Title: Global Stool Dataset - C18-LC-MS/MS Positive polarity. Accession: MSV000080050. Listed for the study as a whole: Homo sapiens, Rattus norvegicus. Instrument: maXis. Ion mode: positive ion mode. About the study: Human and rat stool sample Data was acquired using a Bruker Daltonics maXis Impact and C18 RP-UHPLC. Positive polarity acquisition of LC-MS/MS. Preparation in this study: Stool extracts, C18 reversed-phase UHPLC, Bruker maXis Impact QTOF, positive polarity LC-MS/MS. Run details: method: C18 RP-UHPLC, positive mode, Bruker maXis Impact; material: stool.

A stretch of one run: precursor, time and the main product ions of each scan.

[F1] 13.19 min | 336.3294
strong (>30%): 336.3277
medium (5-30%): 97.1009 98.0623 126.0894 140.1487 141.0562 154.1186 154.1468 167.1359 178.1674 196.8725 212.2387 221.2338 280.2660 298.3030 317.3008 318.2961 334.3288

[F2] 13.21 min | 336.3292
strong (>30%): 336.3278
medium (5-30%): 94.0673 107.0900 119.0859 121.0746 135.1192 136.0957 140.1041 160.9717 170.1541 190.0741 211.0733 229.1551 256.2649 293.2743 308.3457 313.9733 317.2980

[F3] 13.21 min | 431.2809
strong (>30%): 431.2797
medium (5-30%): 137.0956 165.0915 429.2658
weak (<5%): 109.1049 128.0623 131.0510 133.0932 145.1053 159.1221 180.9840 181.0845 191.1031 205.0211 217.1609 249.1260 389.3512 399.8622

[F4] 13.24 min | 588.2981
strong (>30%): 299.1417 301.1575
medium (5-30%): 286.1331 288.1498 300.1448 302.1604
weak (<5%): 229.1360 273.1246 273.1609 289.1532 303.1612 586.2844 588.2967

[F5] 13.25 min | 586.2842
strong (>30%): 299.1423 301.1576
medium (5-30%): 286.1333 288.1491 300.1450 302.1607
weak (<5%): 211.0880 273.1268 287.1368 289.1531 303.1600 586.2861

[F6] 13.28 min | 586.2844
strong (>30%): 299.1420 301.1578
medium (5-30%): 286.1335 287.1393 288.1497 289.1511 300.1449 302.1605
weak (<5%): 160.0896 259.1094 273.1263 273.1643 303.1641 584.2648 586.2819

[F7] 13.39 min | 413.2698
strong (>30%): 189.0165 301.1422 413.2715
medium (5-30%): 120.0815 120.0967 121.1039 128.1118 131.1056 144.1156 171.0099 190.0238 190.0439 240.0335 302.1509 371.1541 411.3087 411.3625 411.4712

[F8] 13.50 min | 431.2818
strong (>30%): 151.0782 164.0817 191.1047 393.2951 416.1590 429.2688 431.2799
medium (5-30%): 107.0900 135.1143 146.9814 165.0943 175.1486 362.3381 373.2019 375.3133 415.1472 428.3549 429.3200

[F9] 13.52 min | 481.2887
strong (>30%): 481.2883
medium (5-30%): 165.1407 184.0013 195.1111 209.0769 211.0215 213.2217 269.0555 287.1286 327.0471 336.3034 341.1765 353.1125 391.2717 396.1229 434.2583 461.3910 478.3147

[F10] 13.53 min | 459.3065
strong (>30%): 235.0550 291.1170 347.1813
medium (5-30%): 54.0211 141.0657 175.0058 184.8894 192.1130 200.1409 272.2176 321.2375 348.1845 357.1468 403.2389 428.8160 456.4302 457.3210 457.3480

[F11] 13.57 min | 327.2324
strong (>30%): 327.2319
medium (5-30%): 97.1027 116.9730 136.1003 149.0683 153.1267 155.0909 194.8750 215.8926 230.1742 233.9030 240.8768 243.8808 256.2669 261.9000 279.1381 279.9257 325.2205

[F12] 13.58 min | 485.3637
strong (>30%): 485.3649
medium (5-30%): 109.1007 113.0622 165.1048 172.1772 175.0819 211.0877 219.1823 234.1114 262.7671 311.1232 346.2358 386.1727 441.2948 466.3953 482.2898 482.4662 483.3742

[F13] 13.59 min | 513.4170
strong (>30%): 513.4171
medium (5-30%): 117.0534 176.8538 190.8997 217.0407 238.2536 263.8637 265.7787 289.0007 316.8043 343.2279 360.9166 413.2585 416.2111 495.3613 502.9197 511.3399 511.4365

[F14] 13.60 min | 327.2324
strong (>30%): 327.2318
medium (5-30%): 112.8552 114.9022 123.1195 149.1315 172.1208 210.8808 217.8997 230.8698 233.9034 238.8801 243.8861 256.2701 262.8963 265.2574 284.2992 321.3742 325.2214

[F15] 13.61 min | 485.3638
strong (>30%): 485.3624
medium (5-30%): 483.3860
weak (<5%): 161.0435 175.1162 203.0732 203.9182 226.1839 289.1699 291.0726 302.1468 315.0097 326.2882 339.2404 343.2391 388.1558 417.2745 473.2503 482.3012

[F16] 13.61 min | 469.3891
strong (>30%): 469.3924
medium (5-30%): 172.1147 185.0137 198.0905 204.0744 213.1649 217.0467 245.1507 255.1481 261.1971 273.1858 315.1790 321.3492 331.2736 355.2701 396.2057 428.3179 429.2581

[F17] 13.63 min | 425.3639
strong (>30%): 425.3629
medium (5-30%): 109.0987 111.1177 118.9697 157.0154 158.9959 167.0131 170.9951 176.9847 177.0073 208.9158 235.0705 237.1184 239.1167 325.1338 341.1966 343.1966 357.2668

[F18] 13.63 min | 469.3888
strong (>30%): 431.2781 469.3894
medium (5-30%): 87.8650 133.1024 140.9665 147.1172 173.0129 175.0478 185.9910 199.0063 207.1040 213.0300 261.1682 287.1386 316.2315 355.2656 429.2650 466.5425

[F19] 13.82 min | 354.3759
strong (>30%): 284.2965 354.3752
medium (5-30%): 123.0842 171.1181 261.1875 285.3016
weak (<5%): 100.0810 157.0983 186.1890 227.1835 247.1094 251.1852 256.2669 277.1690 284.2224 286.3030 303.3019 310.1599

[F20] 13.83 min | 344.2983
strong (>30%): 344.2969
medium (5-30%): 107.0861 163.0450 172.0914 187.1096 202.1283 219.1220 227.0517 229.8428 237.1413 241.1559 269.1923 272.2031 274.2053 284.0951 301.1469 328.2672 329.2714

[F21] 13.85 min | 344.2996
strong (>30%): 344.2982
medium (5-30%): 117.9800 128.0960 135.0495 143.0961 189.0559 199.1156 201.1656 205.1604 215.1473 225.1298 226.0613 241.2329 247.2469 252.1879 270.2139 272.2403 313.2128

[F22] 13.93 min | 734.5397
strong (>30%): 454.2984 734.5377
medium (5-30%): 156.9855 176.1536 190.9026 303.6724 351.7351 372.1773 372.2502 409.7804 427.1750 453.8856 455.2976 460.2984 469.3924 471.9540 525.3506 660.3998

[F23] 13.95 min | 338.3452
strong (>30%): 338.3465
medium (5-30%): 111.0812 117.0728 121.1008 142.1229 144.0751 148.0895 155.9958 160.9747 171.0809 185.1732 214.0350 219.2220 221.1244 230.1532 281.1609 296.1519 318.3027

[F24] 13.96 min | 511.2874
strong (>30%): 142.9395
medium (5-30%): 183.1017 209.0480 238.9384 259.1643 261.1938 277.1789 291.8055 305.8203 336.8060 363.7953 381.8072 403.3515 406.1348 469.3793 508.5650 508.5959 509.2984

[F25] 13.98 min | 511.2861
strong (>30%): 142.9397
medium (5-30%): 51.0746 149.1412 160.9552 161.1368 189.1270 200.1492 253.8859 273.8134 316.8093 318.7909 336.7991 343.2326 345.2785 352.8172 382.8026 408.7876 469.8057

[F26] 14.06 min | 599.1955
strong (>30%): 431.2837
medium (5-30%): 111.1261 147.1211 188.0379 204.0632 217.9378 362.9361 421.0673 429.1327 429.1616 429.2640 432.2825 433.2768 436.0535 449.2869 520.3236 573.9015 597.4540

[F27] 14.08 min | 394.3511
strong (>30%): 394.3514
medium (5-30%): 134.0976
weak (<5%): 135.1018 252.1770 322.2553 323.2620 324.2661

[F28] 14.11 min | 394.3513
strong (>30%): 394.3517
medium (5-30%): 134.0981
weak (<5%): 135.1008 322.2559 323.2628 324.2660

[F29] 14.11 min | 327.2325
strong (>30%): 327.2330
medium (5-30%): 107.0875 124.0853 186.2229 194.8716 210.8860 215.8909 218.8692 220.8671 221.7991 221.9530 222.8662 228.8977 233.9010 235.9169 249.8954 301.3528 325.2219

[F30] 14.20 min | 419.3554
strong (>30%): 153.0558
medium (5-30%): 125.0616 141.0560 147.0442 148.9713 150.0531 154.0578 184.0850 195.1168 209.1661 237.2273 295.1499 309.1849 322.1554 345.1387 357.0794 365.2532 419.3553

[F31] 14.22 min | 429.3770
strong (>30%): 165.0922 429.3798
medium (5-30%): 106.0784 107.0826 151.0800 163.1136 166.0943 177.0913 191.1064 205.1270 275.2065 278.2061 315.1986 331.2723 334.1818 414.3565 427.3115 427.3504

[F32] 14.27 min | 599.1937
strong (>30%): 431.2817
medium (5-30%): 156.9881 158.9768 177.1132 262.1201 341.1068 346.8023 379.1895 422.1656 427.2040 429.2664 432.2843 433.2855 447.2689 449.2982 536.1858 552.1629 596.6564

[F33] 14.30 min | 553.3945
strong (>30%): 313.1834 314.1837 553.3896
medium (5-30%): 98.9864 124.1096 142.9403 154.9945 156.0281 158.9642 160.9477 177.1184 188.9112 263.2039 315.1967 332.2367 551.3580 551.5056 551.6736

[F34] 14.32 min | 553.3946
strong (>30%): 142.9382 313.1834 553.3937
medium (5-30%): 165.0563 168.8988 191.0262 200.9008 260.2439 262.2513 263.1959 282.3188 301.1456 314.1836 314.2622 315.1752 550.6394 551.3118 551.3620

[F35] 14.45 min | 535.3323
strong (>30%): 381.8036 408.7903 535.3268
medium (5-30%): 158.9653 258.9279 277.0370 280.9048 289.8128 291.8060 299.2002 319.7990 333.8477 399.8189 415.8115 453.2680 453.7914 469.1558 489.8098

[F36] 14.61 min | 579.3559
strong (>30%): 579.3583
medium (5-30%): 136.0172 145.0171 164.9203 168.0427 194.1299 362.8272 413.1401 425.7927 427.1597 443.2860 451.2500 493.2460 493.7803 533.2267 537.1907 551.2408 576.4010

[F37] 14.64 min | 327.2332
strong (>30%): 327.2328
medium (5-30%): 163.1139 185.1114 186.2263 195.8716 198.9983 212.8861 215.8889 220.8713 233.9002 235.8969 238.8836 245.8880 262.9046 263.8883 325.2177
weak (<5%): 158.9684 211.8838

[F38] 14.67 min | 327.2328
strong (>30%): 233.9025 327.2331
medium (5-30%): 133.1256 143.1107 209.1462 215.8917 216.8954 220.8707 228.8973 230.8658 232.8658 235.8985 237.8972 238.8822 257.2740 261.8976 263.8962 325.2154

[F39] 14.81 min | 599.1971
strong (>30%): 431.2818 432.2843
medium (5-30%): 158.9762 174.9403 181.9392 241.0636 263.0544 304.8899 350.2649 422.7706 429.2641 432.3513 435.2950 449.2876 451.3109 553.1826 563.8375 597.3886

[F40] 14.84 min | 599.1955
strong (>30%): 431.2820
medium (5-30%): 117.9630 190.9084 294.9316 319.2296 376.8634 389.0304 429.2644 430.2610 431.3795 432.2881 433.2887 449.2879 449.2965 453.2556 505.3042 551.4551 597.4149

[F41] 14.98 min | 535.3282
strong (>30%): 535.3309
medium (5-30%): 132.9857 158.9663 270.9437 291.8027 318.8000 326.0059 336.7983 363.7916 382.7982 407.7977 408.7868 415.8120 426.8184 427.8169 453.7859 487.9271 532.3615

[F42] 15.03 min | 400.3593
strong (>30%): 400.3622
medium (5-30%): 116.0751 116.9706 133.0361 139.0100 161.0337 162.9945 176.9943 184.0392 187.0119 192.1132 219.0341 225.1928 233.0768 240.8013 284.2613 384.3280 385.3291

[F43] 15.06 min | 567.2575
strong (>30%): 431.2824 453.2634
medium (5-30%): 144.9187 148.0002 158.9317 158.9644 184.9922 248.7310 259.9620 313.9947 384.0784 386.2630 429.2619 432.2842 448.2626 451.2419 521.2337 565.5048

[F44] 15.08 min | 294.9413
strong (>30%): 115.9655 117.9598 229.9560
medium (5-30%): 97.9558 116.9714 118.9733 119.9558 126.9716 142.9751 158.9633 159.0797 160.9710 211.9461 212.9665 231.9515 247.1692 247.9709 293.2079

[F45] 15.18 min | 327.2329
strong (>30%): 327.2328
medium (5-30%): 117.9610 174.9929 194.8731 202.8623 215.8919 222.8731 228.8969 230.8726 230.8940 233.9048 235.8975 238.8813 243.8887 251.9117 261.8965 262.8974 325.2163

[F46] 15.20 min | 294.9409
strong (>30%): 115.9648 117.9609 229.9584
medium (5-30%): 98.9568 104.9452 116.9697 119.9555 120.9553 123.1219 125.9835 133.9737 135.9691 160.9784 167.0699 193.8529 211.9521 231.9544 248.2017

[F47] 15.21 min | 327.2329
strong (>30%): 215.8910 233.9011 243.8865 325.2151 327.2338
medium (5-30%): 158.9628 192.8766 202.8681 210.8943 212.8802 220.8713 222.8671 228.8933 230.8688 235.9015 238.8804 244.8860 325.3277

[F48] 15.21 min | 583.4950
strong (>30%): 583.4962
medium (5-30%): 109.0997 294.1842 311.3165 331.1437 362.3536 409.3625 415.2969 431.2805 452.2600 464.2178 515.1276 533.1674 537.3051 537.4341 580.3616 581.2958 581.3658

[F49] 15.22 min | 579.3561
strong (>30%): 579.3551
medium (5-30%): 146.9140 159.0095 172.0810 184.9868 288.9268 291.0831 310.3178 327.2281 350.9235 401.0957 401.1474 431.2689 432.2808 453.2518 466.5677 534.2178 577.3708

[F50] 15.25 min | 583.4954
strong (>30%): 583.4972
medium (5-30%): 97.0655 146.9114 159.0694 162.9993 177.0689 177.0892 260.1412 287.1771 290.0730 325.2126 341.1321 373.2094 413.9231 433.3058 451.2454 580.3594 581.3675

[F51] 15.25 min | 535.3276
strong (>30%): 535.3279
medium (5-30%): 163.0500 191.0099 192.9955 210.1934 229.8065 286.8186 301.2110 318.7969 336.8075 351.2284 379.7949 381.8109 408.8018 415.8100 453.7961 471.7963 487.2458

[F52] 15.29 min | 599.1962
strong (>30%): 431.2807
medium (5-30%): 158.9642 167.0491 191.0316 220.0705 300.7972 343.2354 370.1820 372.2079 374.1971 401.0355 429.2688 432.2856 433.2981 449.2896 453.2571 499.1602 596.3550

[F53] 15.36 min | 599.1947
strong (>30%): 431.2825 432.2832
medium (5-30%): 130.9167 158.9628 168.0034 368.9513 373.2284 382.9333 401.2223 424.1726 429.2625 429.8038 433.2882 447.2776 449.2917 462.8902 516.1511 597.5298

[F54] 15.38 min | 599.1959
strong (>30%): 431.2782
medium (5-30%): 59.9845 189.0148 191.0370 196.2203 302.2156 429.2704 431.3505 432.1602 432.2823 433.2902 449.2981 451.3056 453.3136 492.2648 549.1455 554.1784 592.2067

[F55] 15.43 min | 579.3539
strong (>30%): 579.3549
medium (5-30%): 139.0777 168.0344 281.1309 297.2190 315.1484 327.2240 342.2159 343.2333 373.2362 399.0868 405.7342 411.9801 413.2883 511.5958 514.3330 519.1542 577.2585

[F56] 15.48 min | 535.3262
strong (>30%): 535.3270
medium (5-30%): 190.8748 217.1049 264.2091 271.0443 298.1139 309.8165 318.7952 319.8042 323.9946 338.2558 354.9819 355.2569 364.7973 381.8051 389.0291 408.7785 533.3749

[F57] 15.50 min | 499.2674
strong (>30%): 453.2619 454.2644
medium (5-30%): 163.0321 198.1321 219.8019 366.7323 385.8676 423.4317 426.2751 427.4948 435.2563 446.8150 449.2932 451.2491 452.2470 455.2732 462.6932 471.2735

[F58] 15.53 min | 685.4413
strong (>30%): 685.4453
medium (5-30%): 244.1651 277.0295 280.0916 353.0818 381.1031 389.2014 437.2740 451.2590 485.0756 496.2570 517.3029 538.1932 563.0995 611.2117 616.9107 682.2690 682.3937

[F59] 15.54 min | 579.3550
strong (>30%): 579.3509
medium (5-30%): 133.0357 145.0595 156.9852 199.0957 244.1247 255.0555 273.1853 293.0287 355.2740 373.2393 414.2825 420.2227 443.1460 447.2562 502.2016 531.8941 576.4143

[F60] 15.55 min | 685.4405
strong (>30%): 685.4407
medium (5-30%): 313.2018 315.1222 315.2031 328.8533 354.9067 384.1240 392.7623 413.2271 426.2297 429.1689 450.2963 521.2661 553.1901 573.2339 615.1640 663.3419 682.5648

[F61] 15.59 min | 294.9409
strong (>30%): 115.9642 117.9600
medium (5-30%): 116.9715 116.9887 118.9603 119.9562 133.9764 137.0827 160.9737 162.0208 171.9865 195.9632 202.8660 205.0974 211.9457 229.9558 231.9569 247.9679

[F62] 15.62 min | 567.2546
strong (>30%): 158.9665 431.2820 432.2807 453.2588
medium (5-30%): 155.0312 181.0547 296.9340 330.9761 397.2063 429.2669 432.3619 433.2901 454.2704 455.2277 487.0560 494.0958 498.2933 521.2468

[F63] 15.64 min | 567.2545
strong (>30%): 431.2811 453.2603
medium (5-30%): 158.9643 160.0960 246.0258 294.1217 349.1148 400.2585 429.1718 429.2538 432.2794 435.8199 454.2592 455.2912 477.8306 521.2520 521.4291 522.2523

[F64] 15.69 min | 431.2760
strong (>30%): 429.3961 431.2757
medium (5-30%): 120.0810 127.0001 158.9639 221.0645 232.7834 259.1314 270.9651 293.2221 297.0981 311.3747 327.2255 329.1293 366.1379 412.3541 428.3918 429.2668

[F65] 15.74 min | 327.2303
strong (>30%): 327.2305
medium (5-30%): 115.9650 158.9682 186.2243 192.8729 210.8881 215.8917 216.8939 220.8701 228.8950 230.8643 233.9022 235.8954 243.8863 251.9077 261.8923 263.8861 325.2159

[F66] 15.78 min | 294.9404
strong (>30%): 115.9644 117.9601 229.9586
medium (5-30%): 116.9748 119.9538 119.9742 125.9604 126.9663 133.9723 135.9675 143.9647 159.9750 183.0739 211.9434 227.1524 231.9498 247.9621 293.2869

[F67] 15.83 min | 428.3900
strong (>30%): 428.3920
medium (5-30%): 107.0875 109.0755 140.0753 141.0911 158.9636 159.9626 163.1485 169.1050 183.0984 197.1341 198.9972 209.0157 213.1686 247.1681 255.2107 313.2365 333.1382

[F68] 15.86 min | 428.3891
strong (>30%): 428.3895
medium (5-30%): 156.0919 158.9660 198.9970 201.0943 202.8118 211.1445 229.1280 242.1219 254.9310 287.1979 355.2660 374.3338 381.2145 407.1071 412.3596 426.3148 426.4133

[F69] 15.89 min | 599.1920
strong (>30%): 431.2779 432.2820
medium (5-30%): 189.9798 191.0306 209.1273 226.9606 259.0509 259.1309 309.1543 335.0414 349.9835 357.2010 429.2638 429.3000 432.3372 433.2814 522.2405 553.1859

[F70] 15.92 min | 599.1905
strong (>30%): 431.2783 432.2810
medium (5-30%): 158.9628 183.2083 184.8912 226.9516 233.0955 308.9761 351.1112 393.4625 429.2655 433.3574 434.2957 449.3069 450.2794 453.2565 465.2432 553.1796

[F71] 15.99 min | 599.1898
strong (>30%): 431.2780 432.2815
medium (5-30%): 193.0468 266.9873 366.7191 421.7952 424.1949 429.2668 429.3064 430.2769 431.0717 431.1006 431.3425 433.2878 447.1188 449.2972 450.3143 597.5412

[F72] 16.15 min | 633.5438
strong (>30%): 158.9635 226.9520 323.2573 633.5428
medium (5-30%): 120.9862 148.0134 176.9186 255.1588 258.8872 284.8111 294.9397 294.9799 297.8272 308.9125 359.1790 362.9312 453.2502 589.3231

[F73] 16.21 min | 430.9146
strong (>30%): 158.9639 226.9509
medium (5-30%): 90.9753 151.1371 159.9654 162.0147 162.0375 184.8860 226.0414 227.0376 228.9585 281.1518 320.8583 334.2329 338.2825 344.2716 429.2711 429.3294

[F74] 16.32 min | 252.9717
strong (>30%): 115.9622 117.9585 133.9706
medium (5-30%): 107.0621 113.9590 116.9640 118.9622 118.9827 119.9552 125.9619 135.9722 165.1261 172.0805 200.8711 213.1148 229.8614 229.9488 236.0625

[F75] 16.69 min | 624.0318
strong (>30%): 622.0294
medium (5-30%): 477.9884 540.0054
weak (<5%): 331.9520 351.9594 393.9711 455.9887 475.9927 541.0090 558.0174 624.0322

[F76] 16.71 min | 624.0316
strong (>30%): 622.0291
medium (5-30%): 540.0065
weak (<5%): 393.9691 413.9744 415.9728 455.9858 475.9937 477.9896 541.0093 558.0161 624.0313
